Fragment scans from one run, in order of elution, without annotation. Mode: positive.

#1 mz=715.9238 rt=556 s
126.056 / 0.417, 138.054 / 0.176, 144.064 / 0.168, 168.062 / 0.069, 184.073 / 1.000, 185.076 / 0.045, 186.077 / 0.329, 204.087 / 0.499, 252.270 / 0.057, 264.270 / 0.816, 265.278 / 0.161, 282.277 / 0.118, 407.163 / 0.051, 491.511 / 0.042, 502.503 / 0.071, 504.514 / 0.042, 520.513 / 0.229, 521.509 / 0.094

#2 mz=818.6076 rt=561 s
86.095 / 0.057, 146.981 / 0.180, 184.074 / 1.000, 185.081 / 0.056, 613.559 / 0.066, 633.531 / 0.070, 635.544 / 0.042, 757.518 / 0.129, 758.525 / 0.120, 759.531 / 0.228, 760.542 / 0.132, 816.592 / 0.167, 818.617 / 0.169

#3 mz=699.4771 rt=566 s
226.950 / 0.043, 699.479 / 1.000

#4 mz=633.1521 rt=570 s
633.151 / 1.000

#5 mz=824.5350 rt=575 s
146.982 / 0.127, 184.074 / 1.000, 279.276 / 0.044, 561.523 / 0.057, 707.504 / 0.116, 708.512 / 0.068, 766.573 / 0.272, 767.588 / 0.115, 768.584 / 0.071, 822.636 / 0.070, 824.528 / 0.047

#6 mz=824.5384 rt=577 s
146.985 / 0.097, 184.074 / 1.000, 185.079 / 0.049, 226.953 / 0.050, 583.496 / 0.062, 707.507 / 0.178, 708.489 / 0.064, 766.576 / 0.272, 767.577 / 0.127, 768.573 / 0.052, 820.611 / 0.064, 821.617 / 0.058, 822.647 / 0.084

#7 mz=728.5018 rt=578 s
184.074 / 0.134, 252.877 / 0.031, 339.290 / 0.165, 728.498 / 1.000

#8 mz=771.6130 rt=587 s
146.982 / 0.078, 184.073 / 1.000, 195.006 / 0.031, 709.503 / 0.107, 710.500 / 0.042, 768.588 / 0.103, 769.596 / 0.038, 771.612 / 0.041

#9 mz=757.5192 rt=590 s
146.981 / 0.038, 184.074 / 0.233, 226.954 / 0.043, 757.521 / 1.000

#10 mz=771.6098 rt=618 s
124.999 / 0.040, 184.073 / 1.000, 185.078 / 0.048, 226.950 / 0.036, 279.269 / 0.032, 280.278 / 0.036, 708.506 / 0.040, 709.512 / 0.113, 768.582 / 0.103, 769.595 / 0.056, 771.618 / 0.042

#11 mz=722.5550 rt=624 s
184.074 / 0.118, 216.926 / 0.061, 226.951 / 0.048, 719.499 / 0.059, 719.988 / 0.065, 722.557 / 1.000

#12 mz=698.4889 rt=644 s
200.950 / 0.052, 216.922 / 0.051, 226.951 / 0.144, 317.885 / 0.059, 698.491 / 1.000

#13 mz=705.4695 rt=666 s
90.978 / 0.039, 200.954 / 0.067, 226.948 / 0.068, 637.480 / 1.000, 638.484 / 0.475, 639.483 / 0.111

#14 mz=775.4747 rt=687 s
90.977 / 0.033, 264.276 / 0.039, 639.497 / 1.000, 640.501 / 0.426, 641.503 / 0.102

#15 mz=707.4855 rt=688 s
639.498 / 1.000, 640.502 / 0.467, 641.504 / 0.100

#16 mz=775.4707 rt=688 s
639.497 / 1.000, 640.501 / 0.542, 641.505 / 0.121

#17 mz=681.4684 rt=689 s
613.483 / 1.000, 614.484 / 0.345, 615.490 / 0.069, 679.453 / 0.050

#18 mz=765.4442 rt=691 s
226.950 / 0.053, 639.497 / 1.000, 640.502 / 0.659, 641.510 / 0.152

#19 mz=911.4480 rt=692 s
90.977 / 0.053, 158.963 / 0.408, 226.951 / 1.000, 294.940 / 0.103, 639.506 / 0.093, 640.504 / 0.119, 909.636 / 0.065

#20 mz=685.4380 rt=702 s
685.438 / 1.000

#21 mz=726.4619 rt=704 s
685.438 / 1.000, 686.442 / 0.495, 687.445 / 0.106

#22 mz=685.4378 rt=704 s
685.438 / 1.000

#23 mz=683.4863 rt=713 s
615.497 / 1.000, 616.502 / 0.335, 617.502 / 0.078

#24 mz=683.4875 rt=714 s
615.497 / 1.000, 616.502 / 0.450, 617.503 / 0.110

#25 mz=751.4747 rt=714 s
158.965 / 0.034, 615.497 / 1.000, 616.502 / 0.393, 617.506 / 0.108

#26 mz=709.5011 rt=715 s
641.514 / 1.000, 642.518 / 0.444, 643.521 / 0.111, 705.803 / 0.063, 706.137 / 0.062, 706.482 / 0.041

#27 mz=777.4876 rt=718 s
641.511 / 1.000, 642.517 / 0.472, 643.512 / 0.101

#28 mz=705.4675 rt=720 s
226.949 / 0.082, 641.515 / 1.000, 642.514 / 0.241, 690.798 / 0.052, 705.467 / 0.553

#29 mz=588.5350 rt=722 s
587.550 / 0.403, 588.536 / 1.000

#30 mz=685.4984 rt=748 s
90.975 / 0.085, 617.513 / 1.000, 618.516 / 0.310, 619.524 / 0.082, 682.572 / 0.046

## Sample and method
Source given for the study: food metagenome
Instrument: maXis
Extract: ethanol-water (19:1)
Method: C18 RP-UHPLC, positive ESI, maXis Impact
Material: ground meat
Strain: Kroger brand
Dataset: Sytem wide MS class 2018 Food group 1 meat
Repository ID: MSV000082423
